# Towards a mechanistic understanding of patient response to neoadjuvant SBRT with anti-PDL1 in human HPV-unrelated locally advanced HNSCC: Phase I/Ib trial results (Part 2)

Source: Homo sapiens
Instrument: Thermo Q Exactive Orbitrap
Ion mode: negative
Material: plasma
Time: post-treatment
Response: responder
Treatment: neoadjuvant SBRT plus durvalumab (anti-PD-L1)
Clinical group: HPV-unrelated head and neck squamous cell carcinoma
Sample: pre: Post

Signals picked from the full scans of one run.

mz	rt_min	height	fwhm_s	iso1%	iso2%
367.158	1.81	1.6e6	2	21	-
185.118	1.81	4.3e5	2	10	-
299.044	1.81	3.9e5	5	-	-
239.077	1.82	4.8e6	5	3	7
215.128	1.82	4.9e5	2	11	-
240.077	1.82	3.4e5	5	16	5
285.083	1.83	3.6e6	5	11	6
299.099	1.83	9.1e5	5	9	6
369.174	1.83	7.8e5	2	21	4
275.055	1.83	4.5e5	5	4	37
448.307	1.83	8.6e5	2	27	-
171.102	1.83	5.6e5	8	9	-
183.138	1.83	2.2e5	2	-	-
228.160	1.84	8.8e5	2	12	-
134.893	1.84	3.2e5	9	-	-
173.117	1.85	5.5e5	2	10	-
188.071	1.85	2.3e5	2	-	-
421.187	1.86	2.4e5	2	-	-
540.331	1.87	5.2e5	4	25	5
583.256	1.87	2.6e5	2	35	-
221.121	1.88	1.2e6	9	8	3
144.044	1.88	1.0e6	2	9	-
207.105	1.88	6.0e5	9	7	4
229.144	1.88	5.8e5	2	13	-
568.362	1.88	4.3e5	9	31	6
241.144	1.88	3.4e5	3	14	-
242.176	1.89	4.3e6	2	14	1
277.184	1.92	5.0e5	2	15	-
265.148	1.93	2.5e6	2	12	-
297.153	1.93	8.2e5	2	15	-
187.133	1.93	2.3e5	3	-	-
243.160	1.95	1.3e6	2	14	-
291.200	1.95	2.6e5	2	14	-
311.169	1.96	1.2e6	2	17	4
267.124	1.96	6.9e5	2	-	-
309.174	1.96	2.7e5	2	15	-
540.331	1.97	2.0e6	3	28	5
554.346	1.97	1.3e6	3	29	5
325.184	1.98	1.4e6	2	19	4
165.091	1.98	5.7e5	3	10	-
339.200	2.00	7.7e5	2	21	5
293.176	2.02	4.8e5	2	18	-
566.346	2.02	2.5e5	3	25	-
157.122	2.14	6.1e5	2	-	-
459.202	2.14	2.0e5	2	30	-
103.016	2.15	2.7e5	4	-	-
122.035	2.19	1.5e6	23	-	-
108.019	2.19	1.4e6	19	-	-
100.998	2.19	7.8e5	14	-	-
69.008	2.19	4.5e5	19	-	-
110.035	2.19	3.5e5	21	-	-
98.023	2.19	2.0e5	18	-	-
147.030	2.19	2.4e6	19	-	-
120.019	2.19	1.7e6	23	-	-
124.014	2.19	1.6e6	20	5	-
99.019	2.19	1.1e6	18	3	-
134.035	2.19	8.7e5	24	-	-
133.014	2.19	6.5e5	23	-	-
66.008	2.19	5.4e5	21	-	-
97.003	2.19	5.3e5	20	-	-
123.030	2.19	4.7e5	20	-	-
135.030	2.19	4.4e5	19	-	-
163.025	2.19	4.0e5	19	-	-
149.046	2.19	3.5e5	23	-	-
98.011	2.19	3.1e5	18	-	-
138.030	2.19	3.0e5	20	-	-
136.014	2.19	3.0e5	20	-	-
121.027	2.19	2.9e5	19	-	-
121.014	2.19	2.5e5	20	-	-
82.040	2.19	2.2e5	20	-	-
151.025	2.19	2.2e5	20	-	-
150.030	2.19	2.1e5	20	-	-
123.019	2.19	2.0e5	20	-	-
190.036	2.19	1.9e5	19	-	-
82.016	2.19	1.9e5	18	-	-
146.046	2.20	3.5e5	23	6	-
133.998	2.20	2.0e5	20	-	-
131.035	2.20	3.0e6	23	-	-
119.024	2.20	3.0e5	19	-	-
90.008	2.21	2.6e6	18	4	-
92.024	2.21	1.8e6	23	-	-
93.008	2.21	1.5e6	18	4	-
116.024	2.21	1.2e6	23	-	-
117.019	2.21	1.0e6	19	-	-
118.003	2.21	8.0e5	19	5	-
104.024	2.21	6.0e5	23	-	-
132.019	2.21	5.8e5	19	-	-
102.008	2.21	4.5e5	19	-	-
103.016	2.21	4.1e5	10	-	-
94.003	2.21	4.0e5	19	-	-
107.011	2.21	3.9e5	18	-	-
80.000	2.21	3.9e5	19	-	-
95.024	2.21	3.6e5	19	-	-
107.024	2.21	3.5e5	20	-	-
119.035	2.21	2.6e5	19	-	-
171.138	2.21	2.3e5	2	-	-
109.003	2.21	2.2e5	18	-	-
106.003	2.21	2.1e5	19	-	-
175.025	2.22	2.1e5	19	-	-
188.057	2.24	3.1e5	23	9	-
128.012	2.24	2.7e5	6	-	-
142.040	2.24	2.6e5	22	-	-
144.030	2.24	2.5e5	23	-	-
167.035	2.24	2.2e5	17	-	-
132.038	2.24	2.0e5	22	-	-
65.013	2.25	1.1e6	23	-	-
144.043	2.25	3.7e5	22	-	-
184.062	2.27	3.9e5	22	-	-
141.019	2.27	1.4e6	19	6	3
143.035	2.27	9.9e5	22	8	-
170.046	2.27	9.7e5	22	7	-
145.014	2.27	8.9e5	19	6	5
159.030	2.27	8.9e5	23	-	-
155.035	2.27	7.5e5	20	-	-
156.030	2.27	7.5e5	18	7	-
142.015	2.27	6.4e5	18	6	-
144.019	2.27	5.5e5	19	-	-
158.046	2.27	5.4e5	22	7	-
182.046	2.27	5.2e5	22	-	-
168.031	2.27	4.8e5	18	-	-
173.046	2.27	4.4e5	19	-	-
172.025	2.27	4.1e5	19	7	20
198.041	2.27	3.1e5	18	-	-
197.057	2.27	2.9e5	18	-	-
158.035	2.27	2.9e5	19	-	-
183.042	2.27	2.7e5	17	-	-
157.014	2.27	2.5e5	19	-	-
184.026	2.27	2.5e5	19	-	-
160.025	2.27	2.4e5	19	-	-
166.015	2.27	2.4e5	18	-	-
132.030	2.27	2.3e5	19	-	-
195.042	2.27	2.3e5	20	-	-
200.057	2.27	2.3e5	22	-	-
213.052	2.27	2.2e5	22	-	-
169.038	2.27	2.2e5	17	-	-
209.057	2.27	2.2e5	18	-	-
183.030	2.27	2.1e5	16	-	-
158.010	2.27	2.0e5	19	-	-
148.025	2.27	1.9e5	19	-	-
174.041	2.28	6.6e5	22	9	8
161.046	2.28	5.9e5	23	-	-
130.027	2.28	3.6e5	22	-	-
186.041	2.29	4.2e5	23	-	-
146.035	2.29	4.1e5	23	-	-
171.030	2.29	2.9e5	19	-	-
165.041	2.29	2.0e5	18	-	-
89.013	2.34	4.0e5	23	-	-
103.016	2.34	3.6e5	7	-	-
65.997	2.34	3.3e5	19	-	-
128.012	2.34	2.3e5	12	-	-
107.035	2.36	1.2e6	18	4	-
196.062	2.36	2.5e5	22	10	-
199.170	2.39	1.3e6	2	14	-
225.185	2.43	5.2e5	2	-	-
103.016	2.48	2.7e5	4	-	-
103.016	2.50	2.1e5	7	-	-
277.217	2.54	4.4e6	2	20	2
327.233	2.56	5.3e5	2	22	-
389.309	2.56	1.2e6	30	24	2
375.293	2.56	1.1e6	30	22	2
303.233	2.67	1.0e6	2	20	-
227.201	2.68	3.8e6	2	15	-
329.248	2.69	2.7e5	2	-	-
253.217	2.71	7.2e6	2	17	1
279.233	2.78	3.6e7	2	20	2
559.473	2.78	1.3e6	1	43	-
325.238	2.78	5.5e5	1	17	-
609.528	2.78	4.9e5	1	45	9
134.893	2.78	3.7e5	1	-	-
375.221	2.78	2.6e5	2	22	-
315.209	2.78	2.3e5	1	-	-
103.016	2.84	2.3e5	3	-	-
241.217	2.86	5.9e5	2	15	-
305.248	2.86	3.7e5	2	20	-
267.233	2.91	7.8e5	2	17	-
331.264	2.97	2.2e5	2	25	-
585.528	3.08	4.3e5	3	45	-
351.221	3.08	2.2e5	3	16	-
255.233	3.09	2.9e7	3	18	1
511.473	3.09	9.5e5	2	37	7
301.238	3.09	4.4e5	2	17	-
103.016	3.10	3.4e5	15	-	-
327.254	3.13	6.7e5	2	21	-
317.225	3.13	2.9e5	2	20	31
281.248	3.14	3.7e7	2	20	2
563.504	3.14	1.7e6	2	38	8
611.544	3.14	3.3e5	3	49	12
377.236	3.15	2.2e5	3	20	-
103.016	3.16	2.2e5	4	-	-
307.264	3.19	5.3e5	2	20	-
269.249	3.29	3.7e5	2	17	-
103.016	3.30	3.5e5	6	-	-
103.016	3.33	4.0e5	5	-	-
107.043	3.34	9.1e5	36	-	-
269.248	3.37	4.3e5	2	16	-
196.062	3.48	3.0e5	45	10	9
128.012	3.48	2.5e5	45	-	-
183.030	3.48	1.9e5	45	-	-
120.019	3.49	1.9e6	45	5	2
116.024	3.49	1.3e6	43	6	4
145.014	3.49	8.7e5	45	-	-
161.046	3.49	6.6e5	48	-	-
184.062	3.49	5.2e5	45	-	-
186.041	3.49	4.8e5	45	8	7
173.046	3.49	4.4e5	45	-	-
172.025	3.49	4.1e5	43	-	-
146.046	3.49	3.9e5	45	-	-
144.043	3.49	3.8e5	45	-	-
106.040	3.49	1.6e7	39	-	-
131.035	3.49	3.9e6	45	7	-
83.024	3.49	3.2e6	36	3	-
90.008	3.49	3.1e6	32	4	1
92.024	3.49	2.5e6	36	4	-
107.035	3.49	1.7e6	40	-	-
108.019	3.49	1.6e6	7	3	-
93.008	3.49	1.5e6	19	4	-
122.035	3.49	1.5e6	43	6	-
65.013	3.49	1.2e6	35	5	-
117.019	3.49	1.2e6	45	5	-
124.014	3.49	1.2e6	45	4	-
99.019	3.49	9.8e5	7	-	-
118.040	3.49	8.8e5	43	6	7
133.051	3.49	8.6e5	48	7	-
104.024	3.49	7.6e5	36	5	7
120.055	3.49	7.3e5	51	6	-
91.029	3.49	6.9e5	36	5	14
118.003	3.49	6.9e5	45	-	-
66.008	3.49	6.4e5	36	-	-
121.051	3.49	5.3e5	43	-	-
89.013	3.49	5.0e5	32	-	-
100.998	3.49	4.8e5	7	-	-
102.008	3.49	4.6e5	9	-	-
103.016	3.49	4.5e5	8	-	-
69.008	3.49	4.4e5	23	-	-
124.050	3.49	4.4e5	36	-	-
94.003	3.49	4.3e5	21	-	-
135.030	3.49	4.3e5	45	-	-
130.027	3.49	4.2e5	45	-	-
80.000	3.49	4.1e5	7	-	-
123.030	3.49	4.0e5	19	-	-
97.003	3.49	4.0e5	7	-	-
107.024	3.49	3.9e5	36	-	-
107.011	3.49	3.7e5	4	-	-
65.997	3.49	3.7e5	35	-	-
95.024	3.49	3.6e5	19	-	-
149.046	3.49	3.5e5	50	-	-
110.035	3.49	3.4e5	36	-	-
163.025	3.49	3.2e5	45	-	-
98.011	3.49	3.2e5	8	-	-
119.035	3.49	3.0e5	43	-	-
121.027	3.49	2.7e5	27	-	-
138.030	3.49	2.4e5	36	-	-
121.014	3.49	2.3e5	23	-	-
98.023	3.49	2.2e5	4	-	-
68.013	3.49	2.1e5	36	-	-
132.030	3.49	2.1e5	42	-	-
82.040	3.49	2.0e5	35	-	-
109.003	3.49	1.9e5	23	-	-
150.030	3.49	1.9e5	48	-	-
583.256	3.50	3.3e5	2	45	-
134.893	3.50	2.3e5	1	-	-
213.089	3.50	2.2e5	43	-	-
186.078	3.51	3.9e5	43	10	-
147.030	3.52	2.4e6	45	-	-
145.051	3.52	2.0e6	46	-	-
141.019	3.52	1.5e6	45	6	3
157.051	3.52	1.3e6	45	8	-
130.040	3.52	1.2e6	50	8	-
143.035	3.52	1.1e6	45	6	-
170.046	3.52	1.1e6	45	7	6
134.035	3.52	1.0e6	45	-	-
159.030	3.52	1.0e6	45	6	4
156.030	3.52	7.9e5	43	-	-
155.035	3.52	7.7e5	45	-	-
172.062	3.52	7.1e5	43	-	-
158.046	3.52	7.0e5	43	-	-
174.041	3.52	7.0e5	45	8	-
133.014	3.52	6.9e5	45	-	-
182.046	3.52	6.2e5	43	-	-
132.019	3.52	6.1e5	45	7	-
142.015	3.52	5.9e5	45	-	-
168.030	3.52	5.4e5	42	-	-
159.066	3.52	5.3e5	48	-	-
144.019	3.52	5.2e5	46	-	-
171.067	3.52	4.9e5	51	-	-
146.035	3.52	4.7e5	45	-	-
198.041	3.52	3.6e5	42	-	-
188.057	3.52	3.5e5	45	-	-
171.030	3.52	3.5e5	45	-	-
119.024	3.52	3.4e5	43	-	-
142.040	3.52	3.3e5	43	-	-
197.057	3.52	3.3e5	45	-	-
169.051	3.52	3.3e5	43	-	-
144.030	3.52	3.1e5	42	-	-
148.050	3.52	2.7e5	58	-	-
167.035	3.52	2.7e5	43	-	-
144.055	3.52	2.7e5	51	-	-
158.035	3.52	2.6e5	45	-	-
184.026	3.52	2.6e5	43	-	-
209.057	3.52	2.6e5	43	-	-
200.057	3.52	2.6e5	43	-	-
198.078	3.52	2.5e5	48	-	-
195.042	3.52	2.5e5	43	-	-
213.052	3.52	2.5e5	43	-	-
140.024	3.52	2.5e5	32	-	-
211.073	3.52	2.5e5	45	-	-
136.014	3.52	2.5e5	48	-	-
166.015	3.52	2.4e5	43	-	-
160.025	3.52	2.4e5	45	-	-
183.042	3.52	2.4e5	45	-	-
157.014	3.52	2.4e5	45	-	-
133.998	3.52	2.2e5	42	-	-
175.025	3.52	2.0e5	44	-	-
169.038	3.52	2.0e5	43	-	-
185.046	3.52	1.9e5	45	-	-
132.055	3.64	7.4e5	58	-	-
147.066	3.67	4.3e5	47	-	-
136.050	3.67	2.7e5	58	-	-
163.061	3.67	2.2e5	54	-	-
103.016	3.71	3.7e5	3	-	-
283.264	3.72	1.4e7	3	19	2
567.536	3.72	3.7e5	2	38	-
329.270	3.73	3.7e5	3	24	-
379.252	3.73	2.9e5	4	21	-
578.346	3.77	2.5e6	2	31	6
564.331	3.77	2.4e6	2	29	6
309.280	3.77	5.8e5	3	20	-
128.034	3.77	3.4e5	2	-	-
140.985	3.77	2.5e5	6	-	-
826.561	3.77	2.1e5	2	38	-
554.302	3.77	1.9e5	3	27	31
116.927	3.77	8.7e6	17	-	-
141.016	3.77	1.8e6	2	-	-
158.938	3.77	1.2e6	2	-	-
117.927	3.77	1.1e6	17	6	-
112.984	3.77	1.0e6	2	-	-
121.028	3.77	8.1e5	2	7	-
343.995	3.77	6.4e5	3	11	-
816.577	3.77	4.3e5	2	52	17
802.561	3.77	4.1e5	2	51	18
114.933	3.77	3.6e5	16	-	-
255.233	3.77	3.4e5	12	-	-
115.919	3.77	3.0e5	2	-	-
187.097	3.77	2.6e5	2	-	-
747.567	3.77	2.4e5	2	38	11
761.582	3.77	2.3e5	2	45	17
840.576	3.77	2.0e5	2	52	-
156.990	3.77	1.9e5	1	-	-
194.905	3.78	1.9e6	1	-	-
132.055	3.78	9.0e5	2	6	-
107.035	3.78	6.5e5	1	-	-
124.050	3.78	6.2e5	2	-	-
120.055	3.78	6.1e5	2	-	-
121.051	3.78	4.4e5	1	-	-
133.051	3.78	4.3e5	2	-	-
147.066	3.78	4.0e5	2	-	-
100.932	3.78	4.0e5	2	-	-
82.040	3.78	3.5e5	3	-	-
134.035	3.78	3.1e5	2	-	-
157.051	3.78	2.9e5	2	-	-
195.905	3.78	2.8e5	1	-	-
130.040	3.78	2.8e5	2	-	-
123.055	3.78	2.8e5	5	-	-
148.062	3.78	2.7e5	1	-	-
118.040	3.78	2.7e5	3	-	-
159.066	3.78	2.6e5	2	-	-
123.901	3.78	2.5e5	2	-	-
136.050	3.78	2.4e5	2	-	-
161.082	3.78	2.4e5	2	-	-
148.050	3.78	2.4e5	2	-	-
146.071	3.78	2.3e5	2	-	-
173.082	3.78	2.3e5	2	-	-
150.066	3.78	2.2e5	2	-	-
186.078	3.78	2.2e5	2	-	-
135.066	3.78	2.1e5	1	-	-
163.061	3.78	2.0e5	2	-	-
138.066	3.78	2.0e5	1	-	-
134.071	3.78	1.9e5	2	-	-
144.922	3.78	1.9e5	2	-	-
126.904	3.79	1.4e7	2	-	-
312.823	3.79	1.2e7	2	2	-
196.901	3.79	8.4e5	1	-	-
298.807	3.79	7.3e5	4	-	-
118.924	3.79	3.8e5	2	-	-
171.067	3.79	2.8e5	2	-	-
122.968	3.80	7.1e5	3	-	-
96.959	3.82	7.2e5	5	-	-
155.001	3.83	4.4e5	12	-	-
96.975	3.83	3.0e5	4	-	-
176.948	3.83	2.1e5	4	-	-
98.970	3.83	4.1e5	4	-	-
239.077	3.83	3.9e5	10	-	-
88.987	3.83	2.7e5	8	-	-
158.892	3.83	2.4e5	3	-	-
156.894	3.84	4.3e5	22	-	-
164.894	3.84	2.8e5	22	-	-
161.893	3.84	2.8e5	22	-	-
198.896	3.85	6.8e5	3	-	-
103.002	3.85	5.4e5	9	3	-
276.874	3.85	3.0e5	5	-	-
